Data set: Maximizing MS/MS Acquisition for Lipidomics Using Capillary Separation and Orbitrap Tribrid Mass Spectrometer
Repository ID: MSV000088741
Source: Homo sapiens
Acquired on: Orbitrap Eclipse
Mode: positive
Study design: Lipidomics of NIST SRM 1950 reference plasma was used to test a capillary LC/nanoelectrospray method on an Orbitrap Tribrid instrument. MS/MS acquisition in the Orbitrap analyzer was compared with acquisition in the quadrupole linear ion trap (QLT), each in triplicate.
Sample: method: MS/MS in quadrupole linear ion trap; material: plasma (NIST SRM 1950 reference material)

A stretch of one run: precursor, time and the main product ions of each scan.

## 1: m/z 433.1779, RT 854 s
416.2380  2, 415.2990  2, 321.2460  2, 282.1500  2, 210.9730  3, 209.0270  3, 174.9740  1, 148.9890  3, 147.9191  1, 146.9960  3, 136.0280  11, 135.0491  22, 133.0231  2, 129.0960  3, 123.0941  2, 120.1161  31, 119.1180  100, 111.0480  2, 98.9960  18, 90.9990  2, 85.1040  3, 82.9921  1, 81.0731  1, 74.9920  1, 73.0381  1, 71.0221  2, 68.9490  3, 56.9400  3

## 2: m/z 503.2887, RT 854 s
485.4200  9, 484.9850  5, 467.2371  5, 443.1851  6, 415.1851  7, 409.1920  18, 344.8570  8, 338.9141  7, 299.0130  17, 286.1200  19, 281.1280  8, 274.9270  4, 239.0351  5, 220.9970  4, 218.0630  11, 180.9120  6, 168.0891  10, 167.1130  12, 165.0490  62, 149.0090  11, 138.1410  5, 136.0261  100, 133.1080  5, 124.1210  16, 123.1350  18, 121.0320  13, 91.0231  5, 72.9970  6

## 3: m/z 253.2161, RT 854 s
237.1660  15, 227.1720  15, 213.0480  23, 199.0511  100, 195.1150  27, 185.1110  17, 181.0870  10, 173.0470  16, 171.0170  18, 159.0960  8, 157.0450  48, 148.9670  10, 143.0550  13, 135.0600  10, 133.0371  11, 131.1120  10, 123.1090  10, 121.1060  18, 111.0640  12, 97.1300  16, 95.1110  26, 85.0461  10, 82.9530  25, 81.0170  19, 71.0431  13, 69.0171  31, 67.0611  8, 56.9741  39

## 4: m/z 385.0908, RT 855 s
367.1451  2, 335.3190  2, 334.8290  3, 313.0230  6, 298.9861  24, 295.1331  14, 285.0681  3, 283.0161  2, 281.0230  5, 243.9920  2, 239.0441  46, 229.0410  2, 226.9641  16, 225.0520  100, 221.0981  35, 202.1050  4, 184.1710  2, 166.9380  16, 159.9450  1, 149.0130  17, 133.0401  6, 119.0581  3, 102.0971  7, 99.0520  9, 91.0440  24, 84.1070  1, 81.0250  2, 73.0061  7

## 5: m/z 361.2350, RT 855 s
361.2350  100, 343.1510  5, 333.2391  5, 319.0700  4, 305.1760  4, 301.2241  21, 259.1300  4, 249.1690  4, 213.1011  4, 203.1701  5, 185.0650  53, 163.0090  5, 156.9590  8, 149.0480  5, 131.0080  5, 129.0831  78, 123.1210  6, 119.0411  4, 110.9740  5, 109.0671  5, 107.0750  5, 104.9760  7, 97.0531  6, 95.0680  6, 82.9791  6, 81.0700  7, 66.9491  5, 56.9830  5

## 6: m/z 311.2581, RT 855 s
293.1501  13, 275.1591  6, 255.0750  23, 251.1210  6, 239.1290  100, 229.2110  3, 226.9451  8, 225.0220  39, 222.9940  5, 221.0370  86, 199.1140  6, 195.0271  7, 153.0910  3, 149.0930  3, 135.0520  4, 123.1141  5, 111.1340  4, 109.1030  5, 96.9950  8, 91.0210  20, 85.0780  4, 83.0570  5, 80.9700  4, 72.9611  18, 71.0081  4, 69.0520  6, 66.9911  3, 57.0070  11

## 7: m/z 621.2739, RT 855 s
565.2780  100, 509.1780  38, 453.0370  4, 393.1071  5, 377.1320  5, 361.2570  1, 337.0340  5, 279.0670  1, 173.0800  2, 83.0130  1

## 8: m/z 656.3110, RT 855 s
640.2670  7, 622.9800  4, 622.3060  92, 621.4341  2, 601.2730  2, 597.2950  1, 584.2810  6, 582.3661  1, 566.8480  2, 566.2031  100, 565.2720  17, 545.0710  2, 526.3370  2, 510.2180  20, 509.3070  7, 357.0391  1, 335.2951  1, 89.0350  1

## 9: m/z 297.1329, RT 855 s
282.9080  40, 281.0161  21, 279.1741  16, 269.1240  5, 241.0440  33, 228.9991  17, 226.9861  100, 226.0390  17, 225.0370  33, 223.1100  6, 184.9610  10, 149.1440  7, 135.0710  6, 133.0420  37, 123.1270  10, 121.1610  10, 111.1360  9, 93.1310  12, 91.0190  23, 85.0760  11, 83.0890  9, 80.9681  17, 75.0060  7, 73.0590  27, 71.0310  9, 68.9901  13, 56.9710  19, 54.8931  18

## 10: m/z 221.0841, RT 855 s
208.9740  10, 205.1540  4, 195.0381  3, 181.0731  5, 177.0670  7, 166.9890  3, 163.1441  3, 149.0150  100, 145.0041  3, 139.0170  3, 135.0750  4, 123.0370  3, 120.9890  6, 109.1200  5, 107.1080  5, 95.0971  5, 93.0691  12, 92.0431  3, 91.0720  16, 89.0340  3, 83.0150  3, 80.9810  3, 75.0021  8, 72.9871  20, 69.0820  4, 57.0380  8, 55.0401  3, 42.9051  3

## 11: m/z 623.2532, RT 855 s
568.1820  93, 567.1700  17, 512.1771  29, 511.6870  2, 511.1641  11, 455.8980  3, 387.0721  2, 379.0440  2, 369.1320  37, 355.1981  4, 328.2641  3, 312.9890  16, 299.0560  46, 295.1140  63, 285.0070  2, 281.1130  7, 240.0271  3, 238.9841  100, 238.1031  4, 228.0670  2, 227.0831  12, 225.0770  67, 222.9990  4, 221.1360  60, 166.9780  23, 148.9930  23, 91.0210  4, 72.9950  6

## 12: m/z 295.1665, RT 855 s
277.2590  3, 253.1501  1, 249.1200  2, 239.1691  2, 228.9241  2, 227.0300  17, 225.0480  100, 222.0970  2, 221.1001  4, 193.1611  2, 179.1640  2, 175.1360  1, 165.0430  2, 161.0651  1, 137.0910  2, 133.1131  3, 123.0480  3, 121.1271  2, 107.0451  1, 95.0461  3, 93.0470  1, 91.0390  21, 85.0421  1, 83.0820  2, 81.0940  1, 73.0171  21, 71.0890  1, 56.8980  7
